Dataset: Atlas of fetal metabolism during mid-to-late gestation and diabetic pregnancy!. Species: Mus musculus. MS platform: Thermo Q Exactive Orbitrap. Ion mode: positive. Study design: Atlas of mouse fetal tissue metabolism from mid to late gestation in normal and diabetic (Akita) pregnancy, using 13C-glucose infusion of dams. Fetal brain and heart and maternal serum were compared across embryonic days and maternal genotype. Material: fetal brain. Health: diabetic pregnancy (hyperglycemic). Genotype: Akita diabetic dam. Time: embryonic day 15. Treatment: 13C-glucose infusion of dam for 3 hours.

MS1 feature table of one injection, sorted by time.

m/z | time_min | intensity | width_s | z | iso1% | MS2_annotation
590.3579 | 1.36 | 1.9e6 | 12 | 1 | 35 |
504.3217 | 1.41 | 7.0e7 | 15 | 1 | 31 |
487.2947 | 1.41 | 2.1e6 | 15 | 1 | 35 |
836.5405 | 1.41 | 1.6e6 | 15 | 1 | 51 |
904.5871 | 1.41 | 9.6e5 | 18 | 1 | 50 |
518.3372 | 1.41 | 8.6e5 | 12 | 1 | 35 |
532.3529 | 1.41 | 7.8e5 | 12 | - | - |
884.5396 | 1.41 | 5.9e5 | 15 | 1 | 69 |
812.5404 | 1.41 | 5.2e5 | 12 | - | - |
680.4773 | 1.41 | 4.7e5 | 15 | - | - |
973.5825 | 1.41 | 3.1e5 | 12 | - | - |
672.3390 | 1.41 | 2.8e5 | 15 | - | - |
654.3291 | 1.46 | 4.3e6 | 15 | 1 | 37 |
84.5084 | 1.46 | 1.8e6 | 12 | - | - |
764.5187 | 1.46 | 1.1e6 | 18 | 1 | 44 |
638.3340 | 1.46 | 1.1e6 | 18 | 1 | 33 |
748.5233 | 1.46 | 9.2e5 | 27 | 1 | 45 |
830.5656 | 1.46 | 5.3e5 | 21 | 1 | 50 |
790.5334 | 1.46 | 5.1e5 | 21 | 1 | 58 |
902.5733 | 1.46 | 5.0e5 | 21 | 1 | 50 |
89.6178 | 1.46 | 4.6e5 | 21 | - | - |
766.5316 | 1.46 | 4.5e5 | 15 | - | - |
792.5487 | 1.46 | 4.2e5 | 24 | 1 | 62 |
724.5242 | 1.46 | 3.9e5 | 15 | - | - |
774.5387 | 1.46 | 3.7e5 | 21 | 1 | 70 |
740.5194 | 1.46 | 3.6e5 | 21 | - | - |
389.2519 | 1.46 | 3.5e5 | 15 | 3 | 68 |
750.5374 | 1.46 | 3.5e5 | 21 | 1 | 42 |
801.5493 | 1.46 | 2.9e5 | 21 | - | - |
376.3403 | 1.46 | 2.7e5 | 54 | - | - |
442.2882 | 1.46 | 2.6e5 | 15 | - | - |
637.3021 | 1.46 | 2.6e5 | 12 | - | - |
732.5504 | 1.51 | 4.9e7 | 26 | 1 | 44 |
760.5813 | 1.51 | 3.3e7 | 29 | 1 | 47 | PC 34:1, C42H82NO8P [M+H]+
782.5658 | 1.51 | 2.0e7 | 24 | 1 | 47 |
758.5660 | 1.51 | 1.9e7 | 26 | 1 | 47 |
730.5349 | 1.51 | 9.8e6 | 26 | 1 | 48 |
808.5808 | 1.51 | 8.9e6 | 24 | 1 | 51 |
806.5656 | 1.51 | 8.4e6 | 24 | 1 | 53 | PC 38:6, C46H80NO8P [M+H]+
786.5976 | 1.51 | 6.2e6 | 29 | 1 | 46 | PC 36:2, C44H84NO8P [M+H]+
810.5967 | 1.51 | 5.9e6 | 24 | 1 | 48 |
780.5502 | 1.51 | 4.4e6 | 24 | 1 | 46 |
768.5656 | 1.51 | 4.1e6 | 18 | 1 | 45 |
756.5501 | 1.51 | 3.1e6 | 24 | 1 | 49 |
81.3939 | 1.51 | 2.9e6 | 21 | - | - |
832.5811 | 1.51 | 2.6e6 | 21 | 1 | 53 |
834.5961 | 1.51 | 2.3e6 | 24 | 1 | 54 |
502.3141 | 1.51 | 2.1e6 | 24 | 1 | 38 |
804.5500 | 1.51 | 2.1e6 | 21 | 1 | 48 |
754.5345 | 1.51 | 1.9e6 | 24 | 1 | 48 |
678.5038 | 1.51 | 1.8e6 | 23 | 1 | 45 |
728.5193 | 1.51 | 1.6e6 | 26 | 1 | 50 |
81.5054 | 1.51 | 1.2e6 | 26 | - | - |
84.2845 | 1.51 | 1.1e6 | 24 | - | - |
86.9511 | 1.51 | 1.1e6 | 24 | - | - |
84.6199 | 1.51 | 8.4e5 | 26 | - | - |
778.5346 | 1.51 | 7.8e5 | 24 | 1 | 49 |
738.5708 | 1.51 | 7.6e5 | 23 | 1 | 51 |
702.5039 | 1.51 | 7.0e5 | 23 | 1 | 39 |
794.6014 | 1.51 | 6.3e5 | 24 | 1 | 45 |
338.3401 | 1.51 | 5.8e5 | 23 | 1 | 31 |
466.1735 | 1.51 | 5.8e5 | 21 | - | - |
746.6021 | 1.51 | 5.7e5 | 29 | 1 | 49 |
81.1699 | 1.51 | 5.5e5 | 24 | - | - |
87.0626 | 1.51 | 5.1e5 | 24 | - | - |
384.7703 | 1.51 | 4.9e5 | 24 | 2 | 42 |
84.3959 | 1.51 | 4.8e5 | 18 | - | - |
78.2793 | 1.51 | 4.7e5 | 21 | - | - |
918.5722 | 1.51 | 4.6e5 | 21 | 1 | 73 |
89.8417 | 1.51 | 4.3e5 | 21 | - | - |
718.5355 | 1.51 | 4.1e5 | 29 | 1 | 37 |
744.5875 | 1.51 | 3.6e5 | 29 | 1 | 51 |
485.2877 | 1.51 | 3.4e5 | 24 | - | - |
87.3990 | 1.51 | 3.1e5 | 26 | - | - |
854.5660 | 1.51 | 3.0e5 | 24 | 1 | 63 |
744.5519 | 1.51 | 2.8e5 | 24 | - | - |
90.0657 | 1.51 | 2.7e5 | 24 | - | - |
81.6168 | 1.51 | 2.6e5 | 21 | - | - |
294.8596 | 1.51 | 2.6e5 | 12 | - | - |
351.2417 | 1.51 | 2.5e5 | 21 | - | - |
526.4292 | 1.51 | 2.5e5 | 21 | - | - |
741.5815 | 1.51 | 2.4e5 | 21 | 1 | 48 |
704.5194 | 1.56 | 8.3e6 | 23 | 1 | 46 | PC 30:1, C38H74NO8P [M+H]+
706.5348 | 1.56 | 8.3e6 | 23 | 1 | 44 | PC 30:0, C38H76NO8P [M+H]+
468.1891 | 1.56 | 2.1e6 | 21 | 1 | 20 |
451.1624 | 1.56 | 1.0e6 | 21 | 1 | 19 |
394.3510 | 1.56 | 4.8e5 | 21 | - | - |
746.5652 | 1.56 | 4.6e5 | 23 | 1 | 44 |
718.5710 | 1.56 | 4.5e5 | 29 | 1 | 55 |
282.2140 | 1.56 | 4.4e5 | 23 | - | - |
78.5033 | 1.56 | 4.3e5 | 21 | - | - |
593.5947 | 1.56 | 4.1e5 | 23 | 1 | 39 |
438.3767 | 1.56 | 4.1e5 | 21 | - | - |
452.3197 | 1.56 | 4.1e5 | 23 | 1 | 37 |
293.1895 | 1.56 | 3.7e5 | 21 | - | - |
766.5559 | 1.56 | 3.6e5 | 21 | - | - |
792.5861 | 1.56 | 3.6e5 | 21 | 1 | 33 |
619.6106 | 1.56 | 3.2e5 | 20 | 1 | 38 |
408.3663 | 1.56 | 3.1e5 | 18 | - | - |
441.7862 | 1.56 | 2.8e5 | 21 | - | - |
